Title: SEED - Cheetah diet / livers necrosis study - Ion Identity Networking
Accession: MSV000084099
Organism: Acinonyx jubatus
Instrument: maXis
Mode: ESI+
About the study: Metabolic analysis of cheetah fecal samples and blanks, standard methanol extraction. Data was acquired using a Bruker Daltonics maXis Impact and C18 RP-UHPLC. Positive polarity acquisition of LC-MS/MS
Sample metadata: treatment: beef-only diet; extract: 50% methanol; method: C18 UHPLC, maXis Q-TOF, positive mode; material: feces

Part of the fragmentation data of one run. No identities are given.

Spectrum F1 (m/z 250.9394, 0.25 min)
up to 10%: 104.111, 133.105, 166.001, 167.014 | 10 to 50%: 84.082, 84.961, 98.976, 126.023, 130.087, 158.928, 163.969, 181.981, 199.990 | over 50%: 132.103

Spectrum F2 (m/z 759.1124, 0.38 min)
up to 10%: 122.069, 624.033 | 10 to 50%: 121.065, 138.092, 623.033 | over 50%: 622.029

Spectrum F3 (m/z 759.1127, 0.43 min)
up to 10%: 122.070, 139.096, 176.069, 540.007 | 10 to 50%: 121.065, 138.092, 623.032 | over 50%: 622.029

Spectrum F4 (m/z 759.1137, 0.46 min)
up to 10%: 122.069, 240.030, 451.054 | 10 to 50%: 121.065, 138.091, 623.029 | over 50%: 622.030

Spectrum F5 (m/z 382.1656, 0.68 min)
up to 10%: 84.960, 138.023, 156.034, 174.045, 185.032, 192.055, 203.043, 221.053, 284.099, 301.108 | 10 to 50%: 220.050, 283.097 | over 50%: 184.029, 202.039

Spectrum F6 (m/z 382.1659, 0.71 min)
up to 10%: 138.024, 174.045, 185.033, 192.057, 203.043, 221.052, 284.102, 301.107 | 10 to 50%: 84.961, 156.034, 220.050, 283.097 | over 50%: 184.029, 202.039

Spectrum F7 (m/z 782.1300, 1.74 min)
up to 10%: 623.032 | 10 to 50%: 145.085, 161.109, 622.031 | over 50%: 144.081

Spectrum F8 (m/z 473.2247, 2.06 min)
up to 10%: 116.070, 157.132, 161.073, 166.051, 196.080, 232.145, 241.085, 294.144, 322.138 | 10 to 50%: 224.075 | over 50%: 195.078, 223.072

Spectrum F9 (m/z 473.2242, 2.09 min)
up to 10%: 179.081, 196.081, 213.085, 215.140, 237.133, 294.144, 322.140, 437.203 | 10 to 50%: 116.072, 224.076 | over 50%: 195.076, 223.072

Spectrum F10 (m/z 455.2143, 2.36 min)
up to 10%: 117.075, 122.062, 129.104, 145.096, 157.100, 169.098, 196.081, 198.128, 213.088, 224.073, 227.140 | 10 to 50%: 294.146 | over 50%: 195.077, 223.073

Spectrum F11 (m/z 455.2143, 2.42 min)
up to 10%: 161.070, 166.050, 167.083, 196.081, 213.088, 225.076, 232.144, 294.147, 322.140, 323.140 | 10 to 50%: 116.071, 224.074 | over 50%: 195.077, 223.072

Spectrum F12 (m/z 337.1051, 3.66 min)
up to 10%: 107.052, 110.069, 183.085, 337.101 | 10 to 50%: 124.077, 136.076, 165.074, 182.081 | over 50%: 164.072

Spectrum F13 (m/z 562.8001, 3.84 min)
up to 10%: 120.081, 155.047, 169.134, 183.149, 186.128, 216.142, 217.081, 241.092, 343.127, 370.137, 470.190 | 10 to 50%: 70.067, 214.119 | over 50%: 215.139

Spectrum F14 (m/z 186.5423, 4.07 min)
up to 10%: 118.043, 137.023, 138.006, 140.015, 153.069, 160.029, 175.029 | 10 to 50%: 147.010, 152.061, 156.016, 165.021, 181.066, 183.031 | over 50%: 174.026

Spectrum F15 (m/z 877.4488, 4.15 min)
10 to 50%: 201.123, 279.134, 303.156, 312.158, 323.212, 330.167, 351.203, 443.249, 444.252, 498.296, 574.284, 629.332, 630.334 | over 50%: 302.151

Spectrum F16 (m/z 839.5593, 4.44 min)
10 to 50%: 215.139, 286.176, 310.213, 328.224, 423.298, 441.305, 484.351, 494.333, 513.350, 607.417, 626.433 | over 50%: 399.261, 512.344, 625.427

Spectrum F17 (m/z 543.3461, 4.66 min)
up to 10%: 72.082, 89.108, 429.376, 447.386 | 10 to 50%: 410.343, 411.346, 428.374, 446.382 | over 50%: 427.369, 445.378

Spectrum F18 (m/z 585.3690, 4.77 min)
up to 10%: 346.186, 348.211, 405.209, 421.221, 466.229, 486.411, 489.414 | 10 to 50%: 464.219, 465.228, 488.407, 558.018 | over 50%: 487.402

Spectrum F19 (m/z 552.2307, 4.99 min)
up to 10%: 432.255, 495.194, 509.186 | 10 to 50%: 393.209, 396.228, 411.222, 414.241, 431.247, 494.201, 512.207 | over 50%: 395.227, 413.238, 493.193, 511.203

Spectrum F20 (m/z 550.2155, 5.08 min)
up to 10%: 546.213, 547.216, 547.334 | 10 to 50%: 411.225, 412.225, 429.230, 430.232, 448.247, 509.186, 510.194, 528.202, 545.209 | over 50%: 447.243, 527.200

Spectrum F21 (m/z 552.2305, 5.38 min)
10 to 50%: 357.283, 396.229, 414.241, 431.249, 494.199, 512.207, 513.204, 530.217, 547.224 | over 50%: 395.227, 413.238, 493.193, 511.204, 529.214

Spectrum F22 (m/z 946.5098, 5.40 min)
up to 10%: 141.019, 203.181, 215.180, 217.196, 339.268, 375.290, 405.350, 424.367, 442.377, 599.392 | 10 to 50%: 358.283, 423.362, 441.374 | over 50%: 357.279

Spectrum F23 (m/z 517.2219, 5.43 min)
up to 10%: 163.149, 177.058, 180.102, 303.168, 413.228, 449.258, 467.275, 481.082, 515.302, 517.227 | 10 to 50%: 397.272, 431.245 | over 50%: 142.940

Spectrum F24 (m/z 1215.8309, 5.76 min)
up to 10%: 826.552 | 10 to 50%: 825.547 | over 50%: 823.539, 824.543

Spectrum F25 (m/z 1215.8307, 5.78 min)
up to 10%: 413.263, 437.256, 824.519, 838.516 | 10 to 50%: 436.253, 822.523, 823.511, 826.526, 827.531 | over 50%: 435.249, 819.507, 820.513, 821.520, 825.526

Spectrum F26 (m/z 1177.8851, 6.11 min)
up to 10%: 339.269, 340.273, 359.286, 376.293, 393.301, 767.582, 768.586, 787.600 | 10 to 50%: 358.283, 375.290, 785.593, 786.596 | over 50%: 357.280

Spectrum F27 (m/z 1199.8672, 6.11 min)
up to 10%: 417.289, 434.297, 809.581 | 10 to 50%: 416.286, 433.293, 807.575, 808.578 | over 50%: 415.283

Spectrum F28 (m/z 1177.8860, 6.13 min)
up to 10%: 339.269, 340.273, 359.286, 376.294, 393.300, 767.582, 768.586, 787.600 | 10 to 50%: 358.283, 375.290, 785.593, 786.596 | over 50%: 357.280

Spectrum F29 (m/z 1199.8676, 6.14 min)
up to 10%: 414.271, 417.290, 434.297, 808.578, 809.582 | 10 to 50%: 413.267, 416.287, 433.293, 807.575 | over 50%: 415.283

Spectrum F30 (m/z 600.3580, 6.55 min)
up to 10%: 497.362, 561.336, 579.346, 597.356 | 10 to 50%: 559.331, 560.337, 578.345, 595.354, 596.355 | over 50%: 577.342

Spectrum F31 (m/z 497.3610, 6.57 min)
up to 10%: 95.086, 109.102, 119.087, 123.118, 133.104, 149.134, 163.147, 173.132, 175.149, 187.149, 219.172, 233.191 | 10 to 50%: 135.115 | over 50%: 497.360

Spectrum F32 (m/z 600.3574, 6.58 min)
up to 10%: 498.361, 577.248, 579.341 | 10 to 50%: 559.334, 560.338, 578.347, 595.349, 596.360 | over 50%: 577.341

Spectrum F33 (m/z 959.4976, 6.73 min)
up to 10%: 959.356 | over 50%: 959.498

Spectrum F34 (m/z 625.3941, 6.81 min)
up to 10%: 393.971, 455.989, 475.993, 477.990, 541.010, 558.019, 625.393 | 10 to 50%: 540.007, 623.032 | over 50%: 622.029

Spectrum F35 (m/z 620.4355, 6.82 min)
up to 10%: 133.087, 351.962, 371.970, 391.977, 413.978, 541.011 | 10 to 50%: 331.955, 393.972, 415.976, 455.988, 475.993, 477.990, 558.017 | over 50%: 540.008

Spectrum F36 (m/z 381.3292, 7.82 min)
up to 10%: 113.017, 142.937, 348.284, 365.301 | 10 to 50%: 111.038, 129.049, 145.040, 363.323 | over 50%: 381.331

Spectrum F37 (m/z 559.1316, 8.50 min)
up to 10%: 223.063, 224.066, 225.063, 226.060, 227.043, 281.052, 287.007, 299.067, 300.066, 301.208, 355.072, 356.069, 357.068 | over 50%: 559.131

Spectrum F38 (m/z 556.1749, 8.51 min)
10 to 50%: 199.134, 207.035, 224.065, 225.044, 267.000, 281.051, 285.012, 300.062, 356.069, 357.070, 371.102 | over 50%: 223.064, 299.062, 355.071

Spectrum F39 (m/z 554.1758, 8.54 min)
10 to 50%: 199.131, 225.044, 267.000, 281.050, 285.009, 299.064, 311.296, 355.071, 356.071, 357.071, 550.627, 552.632 | over 50%: 223.065, 551.630

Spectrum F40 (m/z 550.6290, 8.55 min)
up to 10%: 223.061, 225.043, 281.051, 285.007, 298.351, 299.059, 311.291, 355.068 | over 50%: 550.629

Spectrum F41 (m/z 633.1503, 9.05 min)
up to 10%: 223.063, 225.063, 283.263, 285.011, 287.009, 299.064, 301.059, 355.072, 356.067, 357.068, 358.072, 359.026, 373.100 | over 50%: 633.150

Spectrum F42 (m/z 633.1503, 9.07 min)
up to 10%: 223.065, 224.066, 225.061, 281.050, 285.014, 299.065, 300.061, 301.059, 355.069, 356.073, 358.071, 373.102 | 10 to 50%: 357.068 | over 50%: 633.150

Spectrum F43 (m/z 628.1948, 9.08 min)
10 to 50%: 73.048, 225.046, 267.001, 281.052, 285.011, 299.063, 300.066, 341.018, 356.070, 357.069, 359.029, 371.101 | over 50%: 223.064, 355.070

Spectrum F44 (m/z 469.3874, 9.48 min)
up to 10%: 115.967, 162.907, 184.889, 466.534 | over 50%: 469.389

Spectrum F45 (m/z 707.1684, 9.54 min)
up to 10%: 223.064, 281.050, 299.066, 300.066, 301.059, 355.068, 356.068, 357.067, 359.031, 361.028, 373.101, 430.090, 431.093 | over 50%: 707.170

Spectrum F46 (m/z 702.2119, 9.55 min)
10 to 50%: 223.065, 225.044, 266.999, 281.052, 285.011, 299.064, 300.064, 341.018, 356.073, 357.068, 359.029, 371.101, 429.088 | over 50%: 355.070

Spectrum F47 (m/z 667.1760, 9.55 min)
10 to 50%: 147.068, 149.045, 221.086, 225.045, 239.097, 285.013, 355.070, 356.071, 360.029, 361.026, 429.087 | over 50%: 311.295, 341.018, 359.029

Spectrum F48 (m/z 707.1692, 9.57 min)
up to 10%: 223.065, 224.067, 285.011, 299.066, 300.062, 301.064, 341.016, 342.018, 355.070, 356.071, 357.068, 373.102, 431.087 | over 50%: 707.170

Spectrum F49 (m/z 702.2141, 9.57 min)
10 to 50%: 149.045, 223.065, 225.042, 281.052, 285.009, 297.083, 341.019, 356.072, 357.068, 359.028, 371.101, 429.087 | over 50%: 299.063, 355.072

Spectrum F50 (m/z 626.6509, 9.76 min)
up to 10%: 190.903, 355.072, 393.976, 394.976, 477.995, 540.006, 542.007, 559.018, 622.019, 624.597, 625.037 | 10 to 50%: 541.009 | over 50%: 623.033, 624.034

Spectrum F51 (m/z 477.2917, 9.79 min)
up to 10%: 91.056, 251.051, 271.054, 311.108, 327.114, 366.167, 461.265, 475.322 | 10 to 50%: 147.119, 254.049, 309.104, 310.107, 365.167 | over 50%: 253.044

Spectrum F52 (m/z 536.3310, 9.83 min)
up to 10%: 310.106, 336.799, 381.804, 500.271 | 10 to 50%: 281.297, 283.283, 299.307, 366.171, 421.228, 499.270 | over 50%: 253.043, 282.279, 309.106, 365.170

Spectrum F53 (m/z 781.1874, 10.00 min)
up to 10%: 285.014, 299.063, 300.064, 301.059, 355.070, 356.072, 359.029, 360.029, 361.030, 371.102, 373.099, 431.086 | 10 to 50%: 357.070 | over 50%: 781.189

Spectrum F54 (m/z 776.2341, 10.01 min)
10 to 50%: 223.064, 225.043, 281.052, 285.010, 299.063, 341.018, 356.070, 357.068, 359.030, 360.030, 371.101, 372.103, 429.089 | over 50%: 355.071

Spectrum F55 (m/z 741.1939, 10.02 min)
10 to 50%: 147.067, 167.056, 221.085, 225.044, 239.096, 300.063, 341.017, 355.071, 360.029, 415.038 | over 50%: 149.045, 281.051, 299.061, 359.029

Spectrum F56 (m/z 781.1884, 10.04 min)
up to 10%: 223.066, 281.052, 285.011, 299.066, 301.058, 355.073, 359.030, 360.031, 361.027, 430.092, 431.088 | 10 to 50%: 356.074, 357.069 | over 50%: 781.189

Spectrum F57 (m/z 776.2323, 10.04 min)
up to 10%: 372.102 | 10 to 50%: 223.064, 224.065, 281.051, 285.013, 299.062, 300.065, 341.021, 356.072, 357.067, 359.026, 371.103, 429.091 | over 50%: 355.070

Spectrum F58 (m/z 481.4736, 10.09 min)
up to 10%: 215.210, 225.232, 254.246, 281.296, 299.300, 309.328, 311.315 | 10 to 50%: 198.186, 227.221, 243.246, 283.284, 310.313 | over 50%: 226.217, 282.279

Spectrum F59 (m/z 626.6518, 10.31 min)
up to 10%: 331.956, 394.972, 456.986, 476.000, 476.993, 478.992, 540.008, 542.010, 559.015, 622.025 | 10 to 50%: 541.012, 625.039 | over 50%: 623.033, 624.034

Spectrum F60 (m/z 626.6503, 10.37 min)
up to 10%: 190.902, 223.065, 331.947, 355.080, 456.997, 477.002, 478.990, 542.009, 559.016, 622.021 | 10 to 50%: 541.008, 625.033 | over 50%: 623.031, 624.032
